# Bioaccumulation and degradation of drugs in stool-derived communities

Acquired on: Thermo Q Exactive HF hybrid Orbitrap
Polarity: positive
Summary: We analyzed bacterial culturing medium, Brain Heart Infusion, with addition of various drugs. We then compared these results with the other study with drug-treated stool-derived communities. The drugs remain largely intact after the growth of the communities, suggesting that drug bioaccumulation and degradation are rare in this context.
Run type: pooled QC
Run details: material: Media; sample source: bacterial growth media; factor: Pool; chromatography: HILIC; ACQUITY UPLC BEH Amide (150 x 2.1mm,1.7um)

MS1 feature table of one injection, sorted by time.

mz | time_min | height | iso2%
257.147 | 2.41 | 2.5e6 | -
140.068 | 2.41 | 2.5e6 | -
236.163 | 2.41 | 1.5e6 | -
371.193 | 2.41 | 1.5e6 | -
417.270 | 2.41 | 1.2e6 | -
527.319 | 2.41 | 1.1e6 | -
62.061 | 2.42 | 2.8e6 | -
70.066 | 2.42 | 2.2e6 | -
97.076 | 2.42 | 1.5e6 | -
693.430 | 2.42 | 4.7e6 | -
292.166 | 2.42 | 3.2e6 | -
326.148 | 2.42 | 3.0e6 | -
673.296 | 2.42 | 2.5e6 | -
614.306 | 2.42 | 1.7e6 | -
208.181 | 2.43 | 4.5e6 | -
635.340 | 2.43 | 4.3e6 | -
600.246 | 2.43 | 2.6e6 | -
181.097 | 2.43 | 2.1e6 | -
518.264 | 2.43 | 1.7e6 | -
876.401 | 2.43 | 1.4e6 | -
502.324 | 2.43 | 1.1e6 | -
243.109 | 2.44 | 1.9e6 | -
805.391 | 2.44 | 1.9e6 | -
224.139 | 2.44 | 1.8e6 | -
300.192 | 2.44 | 1.8e6 | -
510.329 | 2.44 | 1.6e6 | -
389.239 | 2.44 | 1.4e6 | -
64.038 | 2.44 | 9.9e5 | -
284.197 | 2.44 | 9.8e5 | -
151.058 | 2.45 | 3.6e6 | -
747.338 | 2.45 | 2.4e6 | -
276.134 | 2.45 | 2.2e6 | -
320.162 | 2.45 | 1.7e6 | -
87.027 | 2.45 | 1.4e6 | -
145.097 | 2.45 | 1.3e6 | -
61.011 | 2.45 | 1.1e6 | -
148.043 | 2.45 | 1.0e6 | -
610.356 | 2.45 | 9.3e5 | -
456.282 | 2.45 | 5.3e5 | -
89.071 | 2.45 | 5.1e5 | -
741.393 | 2.45 | 5.0e5 | -
442.266 | 2.45 | 4.7e5 | -
657.247 | 2.45 | 4.7e5 | -
159.076 | 2.45 | 3.9e5 | -
102.055 | 2.45 | 4.6e6 | -
195.161 | 2.45 | 3.4e6 | -
417.213 | 2.45 | 2.2e6 | -
796.364 | 2.45 | 2.1e6 | 28
553.335 | 2.45 | 1.8e6 | -
141.082 | 2.45 | 1.7e6 | -
242.114 | 2.45 | 1.7e6 | -
306.147 | 2.45 | 1.6e6 | -
450.245 | 2.45 | 1.5e6 | -
254.161 | 2.45 | 1.3e6 | -
554.334 | 2.45 | 1.2e6 | -
814.456 | 2.45 | 1.2e6 | -
401.287 | 2.45 | 1.1e6 | -
102.128 | 2.45 | 9.9e5 | -
314.208 | 2.45 | 9.5e5 | -
241.155 | 2.45 | 8.3e5 | -
157.102 | 2.45 | 8.3e5 | -
473.297 | 2.45 | 7.9e5 | -
364.189 | 2.45 | 7.2e5 | -
166.053 | 2.45 | 6.3e5 | -
238.155 | 2.45 | 6.0e5 | -
370.174 | 2.45 | 6.0e5 | -
506.228 | 2.45 | 5.4e5 | -
407.228 | 2.45 | 5.4e5 | -
353.029 | 2.45 | 5.3e5 | -
74.061 | 2.45 | 4.4e5 | -
114.066 | 2.45 | 4.0e5 | -
235.119 | 2.45 | 3.9e5 | -
374.248 | 2.45 | 3.5e5 | -
543.315 | 2.45 | 3.4e5 | -
429.271 | 2.46 | 1.2e6 | -
126.103 | 2.46 | 1.2e6 | -
221.092 | 2.46 | 1.2e6 | -
357.177 | 2.46 | 1.1e6 | -
217.118 | 2.46 | 7.7e5 | -
382.245 | 2.46 | 7.1e5 | -
444.282 | 2.46 | 6.6e5 | -
112.103 | 2.46 | 6.4e5 | -
795.425 | 2.46 | 6.1e5 | -
199.108 | 2.46 | 5.2e5 | -
272.172 | 2.46 | 4.3e5 | -
375.213 | 2.46 | 4.2e5 | -
304.151 | 2.46 | 3.8e5 | -
303.155 | 2.46 | 3.6e5 | -
274.176 | 2.47 | 1.3e6 | -
155.082 | 2.47 | 1.2e6 | -
391.208 | 2.47 | 5.6e5 | -
295.176 | 2.47 | 4.5e5 | -
233.113 | 2.47 | 4.3e5 | -
377.191 | 2.47 | 3.6e5 | -
378.202 | 2.47 | 3.7e6 | -
72.488 | 2.47 | 2.3e6 | -
652.905 | 2.47 | 2.1e6 | -
472.277 | 2.47 | 2.0e6 | -
270.156 | 2.47 | 2.0e6 | -
357.213 | 2.47 | 1.4e6 | -
157.097 | 2.47 | 1.4e6 | -
72.490 | 2.47 | 1.3e6 | -
163.098 | 2.47 | 1.0e6 | -
263.172 | 2.47 | 7.9e5 | -
163.102 | 2.47 | 7.5e5 | -
359.229 | 2.47 | 7.5e5 | -
350.173 | 2.47 | 6.7e5 | -
72.600 | 2.47 | 6.6e5 | -
198.124 | 2.47 | 6.0e5 | -
84.266 | 2.47 | 4.1e5 | -
185.092 | 2.47 | 3.5e5 | -
411.260 | 2.48 | 4.2e6 | -
286.176 | 2.48 | 3.8e6 | -
546.293 | 2.48 | 2.0e6 | -
330.203 | 2.48 | 1.9e6 | -
86.060 | 2.48 | 1.7e6 | -
449.240 | 2.48 | 1.4e6 | -
373.245 | 2.48 | 1.3e6 | -
470.298 | 2.48 | 1.2e6 | -
698.408 | 2.48 | 1.1e6 | -
103.087 | 2.48 | 1.1e6 | -
289.139 | 2.48 | 1.1e6 | -
365.192 | 2.48 | 1.0e6 | -
84.081 | 2.48 | 9.7e5 | -
218.102 | 2.48 | 8.2e5 | -
352.187 | 2.48 | 7.1e5 | -
447.227 | 2.48 | 6.6e5 | -
302.207 | 2.48 | 6.0e5 | -
158.081 | 2.48 | 5.5e5 | -
118.597 | 2.48 | 5.3e5 | -
147.089 | 2.48 | 4.8e5 | -
226.082 | 2.48 | 4.8e5 | -
385.208 | 2.48 | 4.6e5 | -
723.440 | 2.48 | 4.5e5 | -
229.118 | 2.48 | 4.4e5 | -
525.304 | 2.48 | 4.2e5 | -
488.252 | 2.48 | 4.2e5 | -
125.071 | 2.48 | 4.0e5 | -
402.235 | 2.48 | 3.9e5 | -
659.340 | 2.49 | 4.7e6 | 9
686.399 | 2.49 | 4.2e6 | 9
74.097 | 2.49 | 3.6e6 | -
780.391 | 2.49 | 3.4e6 | -
245.161 | 2.49 | 2.9e6 | -
130.086 | 2.49 | 2.9e6 | -
181.097 | 2.49 | 2.4e6 | -
245.125 | 2.49 | 1.8e6 | -
187.108 | 2.49 | 1.6e6 | -
245.150 | 2.49 | 1.6e6 | -
262.119 | 2.49 | 1.4e6 | -
354.200 | 2.49 | 1.4e6 | -
310.174 | 2.49 | 1.2e6 | -
224.176 | 2.49 | 1.1e6 | -
620.273 | 2.49 | 8.7e5 | -
141.066 | 2.49 | 8.4e5 | -
555.246 | 2.49 | 7.9e5 | -
254.114 | 2.49 | 7.4e5 | -
446.261 | 2.49 | 7.2e5 | -
156.077 | 2.49 | 7.0e5 | -
74.931 | 2.49 | 6.4e5 | -
100.112 | 2.49 | 5.7e5 | -
397.245 | 2.49 | 5.6e5 | -
201.123 | 2.49 | 5.1e5 | -
316.150 | 2.49 | 4.9e5 | -
506.298 | 2.49 | 4.7e5 | -
226.119 | 2.49 | 4.5e5 | -
681.322 | 2.49 | 2.2e6 | -
551.300 | 2.49 | 1.9e6 | -
122.064 | 2.49 | 9.5e5 | -
183.113 | 2.49 | 9.1e5 | -
311.121 | 2.49 | 6.4e5 | -
105.037 | 2.49 | 4.7e5 | -
225.121 | 2.50 | 3.5e6 | -
525.267 | 2.50 | 1.7e6 | -
222.121 | 2.50 | 1.4e6 | -
89.071 | 2.50 | 1.0e6 | -
134.113 | 2.50 | 5.5e5 | -
562.793 | 2.50 | 5.1e5 | -
194.022 | 2.50 | 4.9e5 | -
588.304 | 2.50 | 4.3e5 | -
243.134 | 2.51 | 1.9e6 | -
247.103 | 2.51 | 1.8e6 | -
124.087 | 2.51 | 1.3e6 | -
607.276 | 2.51 | 1.3e6 | -
547.249 | 2.51 | 1.2e6 | -
315.090 | 2.51 | 9.2e5 | -
259.103 | 2.51 | 7.2e5 | -
245.090 | 2.51 | 6.9e5 | -
201.087 | 2.51 | 6.7e5 | -
641.270 | 2.51 | 6.7e5 | -
267.072 | 2.51 | 5.1e5 | -
383.078 | 2.51 | 4.9e5 | -
798.350 | 2.51 | 3.7e5 | -
770.851 | 2.51 | 7.0e5 | -
675.263 | 2.51 | 4.4e5 | -
331.207 | 2.51 | 4.0e5 | -
335.059 | 2.51 | 3.9e5 | -
362.020 | 2.52 | 2.9e6 | -
245.051 | 2.52 | 2.8e6 | -
294.033 | 2.52 | 1.7e6 | -
313.038 | 2.52 | 1.7e6 | -
634.876 | 2.52 | 1.4e6 | -
381.026 | 2.52 | 1.3e6 | -
702.864 | 2.52 | 1.2e6 | -
165.055 | 2.52 | 9.6e5 | -
136.076 | 2.52 | 9.6e5 | -
430.008 | 2.52 | 8.2e5 | -
215.127 | 2.52 | 7.0e5 | -
569.231 | 2.52 | 5.2e5 | -
703.304 | 2.52 | 4.9e5 | -
449.013 | 2.52 | 3.9e5 | -
236.112 | 2.52 | 3.9e5 | -
498.902 | 2.53 | 3.6e6 | -
434.000 | 2.53 | 3.5e6 | -
185.115 | 2.53 | 2.6e6 | -
501.988 | 2.53 | 2.4e6 | -
569.975 | 2.53 | 1.2e6 | -
637.962 | 2.53 | 1.0e6 | -
132.003 | 2.53 | 5.6e5 | -
176.066 | 2.53 | 5.3e5 | -
705.950 | 2.53 | 5.3e5 | -
573.061 | 2.53 | 4.3e5 | -
118.447 | 2.53 | 4.0e5 | -
505.074 | 2.53 | 3.9e5 | -
203.077 | 2.53 | 3.6e5 | -
773.937 | 2.53 | 3.5e5 | -
566.889 | 2.53 | 2.7e6 | -
236.072 | 2.53 | 1.4e6 | -
170.101 | 2.53 | 8.2e5 | -
301.110 | 2.53 | 6.1e5 | -
437.086 | 2.53 | 5.5e5 | -
838.839 | 2.53 | 5.5e5 | -
218.152 | 2.53 | 5.1e5 | -
340.185 | 2.53 | 5.0e5 | -
369.099 | 2.53 | 4.5e5 | -
126.137 | 2.54 | 3.1e6 | -
277.114 | 2.54 | 1.1e6 | -
101.003 | 2.54 | 9.2e5 | -
345.101 | 2.54 | 9.1e5 | -
399.235 | 2.54 | 7.2e5 | -
206.040 | 2.54 | 7.0e5 | -
331.085 | 2.54 | 6.5e5 | -
105.043 | 2.54 | 6.5e5 | -
394.159 | 2.54 | 6.3e5 | -
523.212 | 2.54 | 6.2e5 | -
80.131 | 2.54 | 5.9e5 | -
165.014 | 2.54 | 5.4e5 | -
519.186 | 2.54 | 4.7e5 | -
541.168 | 2.54 | 4.1e5 | -
434.245 | 2.54 | 4.1e5 | -
274.028 | 2.54 | 3.5e5 | -
233.087 | 2.55 | 4.3e6 | -
146.118 | 2.55 | 3.9e6 | -
148.035 | 2.55 | 3.1e6 | -
377.976 | 2.55 | 3.0e6 | -
301.075 | 2.55 | 2.6e6 | -
228.022 | 2.55 | 2.6e6 | -
296.009 | 2.55 | 1.9e6 | -
445.964 | 2.55 | 1.8e6 | -
369.062 | 2.55 | 1.5e6 | -
497.205 | 2.55 | 1.4e6 | -
216.022 | 2.55 | 1.2e6 | -
255.132 | 2.55 | 1.2e6 | -
180.074 | 2.55 | 1.2e6 | -
513.951 | 2.55 | 9.7e5 | -
521.160 | 2.55 | 9.3e5 | -
376.187 | 2.55 | 8.8e5 | -
313.075 | 2.55 | 8.6e5 | -
296.158 | 2.55 | 7.5e5 | -
381.062 | 2.55 | 7.4e5 | -
284.010 | 2.55 | 7.2e5 | -
437.050 | 2.55 | 6.9e5 | -
263.098 | 2.55 | 6.4e5 | -
449.050 | 2.55 | 5.5e5 | -
275.062 | 2.55 | 5.4e5 | -
215.040 | 2.55 | 5.3e5 | -
581.938 | 2.55 | 5.2e5 | -
589.147 | 2.55 | 4.9e5 | -
338.169 | 2.55 | 4.7e5 | -
351.997 | 2.55 | 4.3e5 | -
424.217 | 2.55 | 4.0e5 | -
517.037 | 2.55 | 3.7e5 | -
402.124 | 2.55 | 3.5e5 | -
513.232 | 2.55 | 3.4e5 | -
499.178 | 2.55 | 1.7e6 | -
318.202 | 2.55 | 7.9e5 | -
209.092 | 2.55 | 7.0e5 | -
431.984 | 2.55 | 3.5e5 | -
477.196 | 2.56 | 4.7e6 | -
316.187 | 2.56 | 8.5e5 | -
379.046 | 2.56 | 6.8e5 | -
372.177 | 2.56 | 6.6e5 | -
552.216 | 2.56 | 5.8e5 | -
491.251 | 2.56 | 5.7e5 | -
461.014 | 2.56 | 5.7e5 | -
648.262 | 2.56 | 4.4e5 | -
398.128 | 2.56 | 4.2e5 | -
211.105 | 2.57 | 4.7e6 | -
69.034 | 2.57 | 3.2e6 | -
184.094 | 2.57 | 2.9e6 | -
475.222 | 2.57 | 2.1e6 | -
227.103 | 2.57 | 2.0e6 | -
225.035 | 2.57 | 1.7e6 | -
311.059 | 2.57 | 1.6e6 | -
530.234 | 2.57 | 1.3e6 | -
360.213 | 2.57 | 1.2e6 | -
626.280 | 2.57 | 1.2e6 | -
84.081 | 2.57 | 1.2e6 | -
393.026 | 2.57 | 1.1e6 | -
272.161 | 2.57 | 9.3e5 | -
271.040 | 2.57 | 9.0e5 | -
249.085 | 2.57 | 8.6e5 | -
380.143 | 2.57 | 8.5e5 | -
514.288 | 2.57 | 8.0e5 | -
330.140 | 2.57 | 7.4e5 | -
274.176 | 2.57 | 7.1e5 | -
593.255 | 2.57 | 6.6e5 | -
186.087 | 2.57 | 6.2e5 | -
173.092 | 2.57 | 5.8e5 | -
318.149 | 2.57 | 4.9e5 | -
324.059 | 2.57 | 4.8e5 | -
384.113 | 2.57 | 4.8e5 | -
382.195 | 2.57 | 4.7e5 | -
467.175 | 2.57 | 4.6e5 | -
374.229 | 2.57 | 4.4e5 | -
536.269 | 2.57 | 4.4e5 | -
143.118 | 2.57 | 4.2e5 | -
356.180 | 2.57 | 4.0e5 | -
328.150 | 2.57 | 3.8e5 | -
299.059 | 2.57 | 3.8e5 | -
597.289 | 2.57 | 3.7e5 | -
604.298 | 2.57 | 3.8e6 | 6
354.077 | 2.57 | 2.7e6 | -
247.080 | 2.57 | 2.7e6 | -
205.068 | 2.57 | 2.3e6 | -
325.038 | 2.57 | 2.3e6 | -
303.056 | 2.57 | 1.9e6 | -
101.060 | 2.57 | 1.8e6 | -
221.096 | 2.57 | 1.7e6 | -
199.108 | 2.57 | 1.7e6 | -
167.082 | 2.57 | 1.5e6 | -
358.161 | 2.57 | 1.4e6 | -
501.219 | 2.57 | 1.1e6 | -
571.273 | 2.57 | 7.7e5 | -
126.022 | 2.57 | 6.6e5 | -
445.193 | 2.57 | 5.9e5 | -
326.182 | 2.57 | 5.8e5 | -
68.050 | 2.57 | 5.6e5 | -
243.078 | 2.57 | 5.2e5 | -
523.201 | 2.57 | 5.2e5 | -
348.159 | 2.57 | 5.1e5 | -
405.213 | 2.57 | 4.9e5 | -
197.053 | 2.57 | 4.7e5 | -
289.077 | 2.57 | 4.4e5 | -
650.312 | 2.57 | 3.5e5 | -
286.176 | 2.58 | 4.6e6 | -
116.066 | 2.58 | 2.7e6 | -
274.091 | 2.58 | 2.0e6 | -
371.229 | 2.58 | 1.9e6 | -
100.076 | 2.58 | 1.9e6 | -
116.093 | 2.58 | 1.8e6 | -
116.047 | 2.58 | 1.3e6 | -
277.090 | 2.58 | 9.2e5 | -
231.098 | 2.58 | 9.1e5 | -
359.229 | 2.58 | 8.7e5 | -
138.053 | 2.58 | 7.9e5 | -
628.330 | 2.58 | 7.4e5 | -
402.235 | 2.58 | 6.9e5 | -
431.188 | 2.58 | 6.7e5 | -
553.334 | 2.58 | 6.4e5 | -
418.146 | 2.58 | 6.4e5 | -
153.066 | 2.58 | 6.2e5 | -
518.246 | 2.58 | 4.8e5 | -
116.061 | 2.58 | 4.1e5 | -
358.197 | 2.58 | 3.7e5 | -
212.092 | 2.58 | 3.5e5 | -
308.158 | 2.59 | 4.8e6 | -
387.224 | 2.59 | 4.6e6 | -
225.098 | 2.59 | 2.5e6 | -
316.137 | 2.59 | 2.3e6 | -
229.118 | 2.59 | 1.7e6 | -
327.117 | 2.59 | 1.3e6 | -
198.097 | 2.59 | 7.0e5 | -
281.113 | 2.59 | 6.1e5 | -
381.211 | 2.59 | 5.5e5 | -
499.220 | 2.59 | 5.2e5 | -
350.121 | 2.59 | 5.1e5 | -
477.238 | 2.59 | 5.1e5 | -
273.088 | 2.59 | 3.6e5 | -
373.281 | 2.60 | 3.8e6 | -
706.375 | 2.60 | 3.0e6 | -
253.119 | 2.60 | 2.8e6 | -
356.146 | 2.60 | 2.6e6 | -
312.153 | 2.60 | 2.0e6 | -
295.129 | 2.60 | 1.9e6 | -
281.074 | 2.60 | 1.8e6 | -
148.097 | 2.60 | 1.3e6 | -
354.165 | 2.60 | 1.1e6 | -
330.130 | 2.60 | 1.0e6 | -
378.127 | 2.60 | 9.1e5 | -
